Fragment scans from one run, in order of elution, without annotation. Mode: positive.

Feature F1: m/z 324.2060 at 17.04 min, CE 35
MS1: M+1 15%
strong (>30%): 268.2147

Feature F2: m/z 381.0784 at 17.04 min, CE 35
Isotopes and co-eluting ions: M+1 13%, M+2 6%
strong (>30%): 220.0634
medium (5-30%): 201.1010 278.1017 300.9990 363.6882 373.3096
weak (<5%): 184.0994 312.7722 338.1400 339.7957

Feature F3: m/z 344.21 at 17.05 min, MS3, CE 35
strong (>30%): 325.9205

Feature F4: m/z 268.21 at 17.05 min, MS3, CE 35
strong (>30%): 212.0607
medium (5-30%): 252.0960

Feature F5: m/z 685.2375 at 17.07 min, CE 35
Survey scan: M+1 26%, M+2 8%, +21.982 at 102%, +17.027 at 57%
strong (>30%): 342.9965 441.2473 668.0516
medium (5-30%): 454.3719

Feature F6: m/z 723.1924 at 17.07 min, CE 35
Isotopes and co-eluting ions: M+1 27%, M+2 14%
strong (>30%): 370.9734 380.9798 521.4234 608.0523

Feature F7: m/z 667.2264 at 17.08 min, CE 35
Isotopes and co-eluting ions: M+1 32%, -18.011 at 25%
strong (>30%): 486.3228 487.0100 505.2408 547.1647 648.6678 649.3325
medium (5-30%): 324.8418 342.9763 535.4472 650.2621

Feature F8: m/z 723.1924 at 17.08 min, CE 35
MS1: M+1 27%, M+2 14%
strong (>30%): 381.4649 382.1672 383.3801 625.7870 627.3212
medium (5-30%): 556.2119

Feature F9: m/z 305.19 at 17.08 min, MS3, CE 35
strong (>30%): 245.0411
weak (<5%): 275.2274

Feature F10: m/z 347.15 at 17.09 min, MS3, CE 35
strong (>30%): 185.0670 317.2010
medium (5-30%): 202.9855 241.3605

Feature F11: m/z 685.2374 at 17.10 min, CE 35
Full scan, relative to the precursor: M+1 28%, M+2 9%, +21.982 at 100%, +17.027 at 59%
strong (>30%): 342.8014 343.9636 426.3524 430.7548 489.5646 505.8004 666.0595 668.0960
medium (5-30%): 465.1770 498.4952 596.3085

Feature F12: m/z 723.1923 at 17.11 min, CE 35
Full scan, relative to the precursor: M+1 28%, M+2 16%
strong (>30%): 381.0049 382.3759 454.0718 462.9034 494.4473 706.3983
medium (5-30%): 680.5511

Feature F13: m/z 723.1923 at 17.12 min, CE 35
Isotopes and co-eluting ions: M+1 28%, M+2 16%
strong (>30%): 380.8925 383.1396 553.6218 607.0952

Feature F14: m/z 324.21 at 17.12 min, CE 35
strong (>30%): 268.1268

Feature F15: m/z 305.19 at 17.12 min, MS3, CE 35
strong (>30%): 245.1286
medium (5-30%): 184.9743

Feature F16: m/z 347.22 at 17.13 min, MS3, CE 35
strong (>30%): 184.7845 315.7007

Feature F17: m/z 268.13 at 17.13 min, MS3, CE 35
strong (>30%): 212.1611
medium (5-30%): 252.1979

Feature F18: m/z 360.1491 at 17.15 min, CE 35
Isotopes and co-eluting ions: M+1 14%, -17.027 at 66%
strong (>30%): 343.0099
medium (5-30%): 324.9418 342.3556
weak (<5%): 180.8564

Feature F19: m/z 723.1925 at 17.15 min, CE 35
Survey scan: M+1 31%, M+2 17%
strong (>30%): 381.1659 552.2614
medium (5-30%): 189.1169 566.2052

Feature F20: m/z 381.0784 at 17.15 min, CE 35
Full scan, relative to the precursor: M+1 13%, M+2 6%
strong (>30%): 290.6017 320.9677
medium (5-30%): 296.0563 337.1813 345.5045

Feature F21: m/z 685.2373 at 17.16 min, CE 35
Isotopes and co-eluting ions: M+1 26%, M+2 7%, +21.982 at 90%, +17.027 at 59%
strong (>30%): 341.9210 343.6528 580.2330 649.3499
medium (5-30%): 175.1783 244.7209 650.1039

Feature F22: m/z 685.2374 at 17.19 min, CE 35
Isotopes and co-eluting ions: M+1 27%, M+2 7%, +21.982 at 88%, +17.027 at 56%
strong (>30%): 242.1788 343.1550 487.1929 648.8831 667.0241
medium (5-30%): 325.0976 461.5367 468.2317

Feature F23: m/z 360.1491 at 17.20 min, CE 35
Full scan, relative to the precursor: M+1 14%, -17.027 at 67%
strong (>30%): 342.9572
medium (5-30%): 324.8618
weak (<5%): 306.8783

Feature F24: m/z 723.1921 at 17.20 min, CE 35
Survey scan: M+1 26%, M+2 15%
strong (>30%): 381.2511 552.3288
medium (5-30%): 587.0609 603.3410

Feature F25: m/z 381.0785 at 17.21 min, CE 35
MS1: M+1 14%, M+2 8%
strong (>30%): 266.2104 290.9241 362.2486 363.2279 365.8024

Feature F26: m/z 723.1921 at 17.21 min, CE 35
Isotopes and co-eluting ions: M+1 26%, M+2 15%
strong (>30%): 552.8910
medium (5-30%): 381.0850 381.9431

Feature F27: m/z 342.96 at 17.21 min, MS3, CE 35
strong (>30%): 324.8232
medium (5-30%): 162.9684

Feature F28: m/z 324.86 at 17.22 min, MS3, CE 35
strong (>30%): 124.0740 246.6496

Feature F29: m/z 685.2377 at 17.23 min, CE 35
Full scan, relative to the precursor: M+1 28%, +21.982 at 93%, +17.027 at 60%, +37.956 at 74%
strong (>30%): 342.9485 486.8350 667.1363
medium (5-30%): 282.7207 307.1032 324.6844 342.1035 505.1045 593.9632 648.0114 648.8964

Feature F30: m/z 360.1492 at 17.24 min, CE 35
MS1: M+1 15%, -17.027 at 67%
strong (>30%): 342.9214
medium (5-30%): 306.6705 324.8239

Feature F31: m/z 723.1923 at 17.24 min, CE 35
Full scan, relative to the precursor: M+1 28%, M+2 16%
strong (>30%): 380.9987
medium (5-30%): 492.0999 625.3336 687.1851
weak (<5%): 543.2040

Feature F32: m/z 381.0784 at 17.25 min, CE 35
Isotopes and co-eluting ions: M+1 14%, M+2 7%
strong (>30%): 181.7833 261.2157 363.0277
medium (5-30%): 334.7352

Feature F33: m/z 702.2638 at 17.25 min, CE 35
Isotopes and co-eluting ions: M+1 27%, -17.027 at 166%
strong (>30%): 369.5358 613.1395 642.9717 686.6537

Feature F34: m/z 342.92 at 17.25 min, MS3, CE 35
strong (>30%): 324.9653
weak (<5%): 162.6845

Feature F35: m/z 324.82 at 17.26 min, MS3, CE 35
strong (>30%): 128.3647 145.1815 309.2220

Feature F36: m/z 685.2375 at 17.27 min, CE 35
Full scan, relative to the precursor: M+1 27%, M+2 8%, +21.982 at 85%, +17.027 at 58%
strong (>30%): 342.9751 666.9844
medium (5-30%): 325.2340 463.0048 483.5171 486.2795 486.9346 504.8751 586.7744 648.8449

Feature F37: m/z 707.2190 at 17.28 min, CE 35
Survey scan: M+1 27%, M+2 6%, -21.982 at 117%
strong (>30%): 365.2615

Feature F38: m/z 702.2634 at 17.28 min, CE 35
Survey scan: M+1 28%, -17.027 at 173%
strong (>30%): 493.5239 532.2502 686.5325
medium (5-30%): 317.1296

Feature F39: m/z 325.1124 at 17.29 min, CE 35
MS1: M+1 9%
strong (>30%): 268.1684 269.2457
weak (<5%): 162.8210 212.0985

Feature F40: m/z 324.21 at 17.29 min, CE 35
strong (>30%): 268.2312

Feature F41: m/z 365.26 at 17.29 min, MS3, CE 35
strong (>30%): 305.1711 347.2016
medium (5-30%): 203.0185 335.2758

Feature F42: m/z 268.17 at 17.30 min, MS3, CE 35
strong (>30%): 212.0246
weak (<5%): 213.0389 252.2860

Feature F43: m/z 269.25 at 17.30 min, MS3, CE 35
strong (>30%): 212.0558 213.0750
weak (<5%): 253.4388

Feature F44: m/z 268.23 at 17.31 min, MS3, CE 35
strong (>30%): 212.0785
medium (5-30%): 252.1667

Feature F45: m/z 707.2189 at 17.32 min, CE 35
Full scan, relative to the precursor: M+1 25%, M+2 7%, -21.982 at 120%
strong (>30%): 365.1719

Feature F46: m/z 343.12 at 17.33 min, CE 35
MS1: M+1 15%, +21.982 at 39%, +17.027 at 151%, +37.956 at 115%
strong (>30%): 324.8969
medium (5-30%): 162.9722
weak (<5%): 288.1237

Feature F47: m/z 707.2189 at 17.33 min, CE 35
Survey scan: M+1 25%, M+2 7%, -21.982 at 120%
strong (>30%): 365.1743 366.2170

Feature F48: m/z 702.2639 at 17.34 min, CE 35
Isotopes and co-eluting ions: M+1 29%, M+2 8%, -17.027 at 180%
strong (>30%): 245.6594 343.1394 355.1097
medium (5-30%): 673.4338

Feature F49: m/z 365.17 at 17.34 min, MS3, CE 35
strong (>30%): 305.1010 347.2282
medium (5-30%): 202.9276 274.9463 335.2565
weak (<5%): 227.0062

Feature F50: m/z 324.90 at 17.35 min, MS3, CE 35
strong (>30%): 162.6798 276.2483 305.4230 307.0925

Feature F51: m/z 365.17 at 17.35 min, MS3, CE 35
strong (>30%): 305.1563 347.1916
medium (5-30%): 185.2754 348.2337
weak (<5%): 203.2915 306.2042

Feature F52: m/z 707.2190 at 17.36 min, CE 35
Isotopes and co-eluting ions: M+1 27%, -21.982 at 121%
strong (>30%): 365.2294

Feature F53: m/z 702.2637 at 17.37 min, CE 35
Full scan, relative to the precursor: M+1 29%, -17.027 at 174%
strong (>30%): 605.7739
medium (5-30%): 231.9677 315.5739

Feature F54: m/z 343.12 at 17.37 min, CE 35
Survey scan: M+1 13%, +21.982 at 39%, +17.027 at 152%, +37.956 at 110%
strong (>30%): 324.8626
medium (5-30%): 162.9182 306.7261
weak (<5%): 180.8418

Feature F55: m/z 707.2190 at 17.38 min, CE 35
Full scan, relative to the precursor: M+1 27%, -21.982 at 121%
strong (>30%): 365.1962
medium (5-30%): 366.2528

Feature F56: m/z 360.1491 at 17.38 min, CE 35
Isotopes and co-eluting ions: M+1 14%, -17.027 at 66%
strong (>30%): 344.0568
medium (5-30%): 271.9996 281.2926 308.0239 325.8672 343.1953 353.1089
weak (<5%): 320.1490

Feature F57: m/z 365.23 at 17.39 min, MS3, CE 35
strong (>30%): 305.0998 347.1782
medium (5-30%): 184.9972 203.1228
weak (<5%): 244.9951

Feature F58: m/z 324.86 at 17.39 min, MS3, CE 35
strong (>30%): 162.9219 265.0516 305.2139

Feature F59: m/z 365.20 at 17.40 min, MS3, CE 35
strong (>30%): 305.2509 347.0399 348.1035
medium (5-30%): 306.0545

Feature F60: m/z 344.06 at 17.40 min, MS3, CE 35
strong (>30%): 325.8956

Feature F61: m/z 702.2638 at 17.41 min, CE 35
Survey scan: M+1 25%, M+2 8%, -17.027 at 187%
strong (>30%): 342.3494 546.6833
medium (5-30%): 290.8876 615.7294 621.2646 685.2057

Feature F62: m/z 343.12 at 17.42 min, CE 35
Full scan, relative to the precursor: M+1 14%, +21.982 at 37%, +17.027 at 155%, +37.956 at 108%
strong (>30%): 324.9166
medium (5-30%): 324.2701 327.2393
weak (<5%): 288.7863

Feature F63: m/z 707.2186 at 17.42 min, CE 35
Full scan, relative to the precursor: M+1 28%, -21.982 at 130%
strong (>30%): 365.3113 366.1998
medium (5-30%): 638.8643

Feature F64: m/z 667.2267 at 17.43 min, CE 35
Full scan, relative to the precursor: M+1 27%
strong (>30%): 325.0428 486.8034 504.8911 649.1452
medium (5-30%): 547.2030 648.4671
weak (<5%): 312.8724 428.8538

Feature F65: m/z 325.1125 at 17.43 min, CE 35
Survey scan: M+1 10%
strong (>30%): 268.1410 269.1890
medium (5-30%): 162.8836
weak (<5%): 212.1936

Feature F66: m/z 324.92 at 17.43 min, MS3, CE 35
strong (>30%): 162.9610 288.7538
medium (5-30%): 217.2501 307.3318

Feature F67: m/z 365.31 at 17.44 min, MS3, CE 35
strong (>30%): 305.2365 347.1107
medium (5-30%): 202.8471 204.2301 275.0590 306.1861 348.0746 356.1198
weak (<5%): 185.2068

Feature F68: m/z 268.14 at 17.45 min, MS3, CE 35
strong (>30%): 212.0321
weak (<5%): 252.3223

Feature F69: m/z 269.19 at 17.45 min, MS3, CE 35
strong (>30%): 213.1716
medium (5-30%): 126.9799 212.0752 261.9316

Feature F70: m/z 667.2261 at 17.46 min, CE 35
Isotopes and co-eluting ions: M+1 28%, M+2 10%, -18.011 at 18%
strong (>30%): 324.9051 487.0222 504.7139 576.4601 609.6094 649.0568
medium (5-30%): 227.1976 366.1234 371.1987 384.1775

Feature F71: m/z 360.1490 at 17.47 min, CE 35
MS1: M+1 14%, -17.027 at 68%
strong (>30%): 325.8080 343.9524
medium (5-30%): 272.2312 307.9208 332.1523 343.0086 353.2633
weak (<5%): 162.9705 302.0792 323.3478

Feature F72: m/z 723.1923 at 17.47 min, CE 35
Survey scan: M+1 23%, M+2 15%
strong (>30%): 382.3701 626.9954
medium (5-30%): 545.1688

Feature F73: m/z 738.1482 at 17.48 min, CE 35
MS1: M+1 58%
strong (>30%): 455.9119
medium (5-30%): 257.7665 277.0973 396.1393 707.6977 720.6662
weak (<5%): 619.3081

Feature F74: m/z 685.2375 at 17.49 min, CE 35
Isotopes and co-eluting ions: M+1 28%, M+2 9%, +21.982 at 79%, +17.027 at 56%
strong (>30%): 251.7332 342.9534 627.8934 668.3615
medium (5-30%): 424.8641 569.9501

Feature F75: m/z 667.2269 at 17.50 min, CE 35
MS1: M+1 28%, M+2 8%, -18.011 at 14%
strong (>30%): 505.3792 648.7935
medium (5-30%): 325.0881 330.7505 343.6892 403.0414

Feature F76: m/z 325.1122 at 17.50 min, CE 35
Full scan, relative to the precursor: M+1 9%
strong (>30%): 268.1599 269.2369
weak (<5%): 163.0082 306.9636

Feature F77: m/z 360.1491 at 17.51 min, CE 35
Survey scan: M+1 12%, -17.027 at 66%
strong (>30%): 343.9938
medium (5-30%): 164.0086 181.9571 221.0535 281.2047 307.8065 325.2671 343.2323 353.1723
weak (<5%): 301.2898 325.9113 332.1028

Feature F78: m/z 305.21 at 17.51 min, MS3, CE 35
strong (>30%): 245.0706
medium (5-30%): 287.1713
weak (<5%): 184.9343

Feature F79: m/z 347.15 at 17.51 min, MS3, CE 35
strong (>30%): 184.9830 203.1243 268.9658 287.2801 317.1437
medium (5-30%): 185.9677 329.2242

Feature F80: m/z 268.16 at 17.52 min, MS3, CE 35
strong (>30%): 212.0569
medium (5-30%): 252.1817
weak (<5%): 213.1322

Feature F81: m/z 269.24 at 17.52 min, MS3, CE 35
strong (>30%): 212.0400 213.1574
medium (5-30%): 148.8261
weak (<5%): 253.4129

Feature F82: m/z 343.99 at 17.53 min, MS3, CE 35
strong (>30%): 325.9023
medium (5-30%): 127.1055

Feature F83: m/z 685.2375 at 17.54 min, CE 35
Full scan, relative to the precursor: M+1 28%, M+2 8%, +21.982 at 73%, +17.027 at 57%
strong (>30%): 324.8721 566.7320 667.5512
medium (5-30%): 326.0589 597.8658

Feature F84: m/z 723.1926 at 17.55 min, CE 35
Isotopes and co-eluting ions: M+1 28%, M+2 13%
strong (>30%): 381.2058 552.6526 680.0605 692.9810
medium (5-30%): 364.9734 382.2602 523.0134 619.0978

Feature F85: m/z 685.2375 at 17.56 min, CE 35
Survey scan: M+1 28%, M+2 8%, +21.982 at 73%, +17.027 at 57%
strong (>30%): 343.0668 569.3386
medium (5-30%): 495.2299 651.1070

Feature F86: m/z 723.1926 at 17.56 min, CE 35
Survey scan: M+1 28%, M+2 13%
strong (>30%): 369.6719 553.8211 562.1529 652.1805 665.4588

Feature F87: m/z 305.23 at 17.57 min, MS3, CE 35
strong (>30%): 245.1135
medium (5-30%): 202.9710 275.1132
weak (<5%): 143.1555 287.0958

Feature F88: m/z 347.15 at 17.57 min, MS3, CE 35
strong (>30%): 223.2574 287.0497 316.9429 329.2985
medium (5-30%): 203.0566

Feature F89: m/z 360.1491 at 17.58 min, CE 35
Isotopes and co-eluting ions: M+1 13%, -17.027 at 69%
strong (>30%): 342.9467
medium (5-30%): 324.8558

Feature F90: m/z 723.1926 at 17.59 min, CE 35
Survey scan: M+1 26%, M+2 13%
strong (>30%): 381.3948 522.1012

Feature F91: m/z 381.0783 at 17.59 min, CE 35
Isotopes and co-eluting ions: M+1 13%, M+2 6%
strong (>30%): 180.9614 269.1559 351.1907 359.3086

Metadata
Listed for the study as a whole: food metagenome, blank sample
Mass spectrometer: LTQ-FT (Thermo Fisher Scientific)
This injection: organism: food metagenome; food: Yogurt
Dataset: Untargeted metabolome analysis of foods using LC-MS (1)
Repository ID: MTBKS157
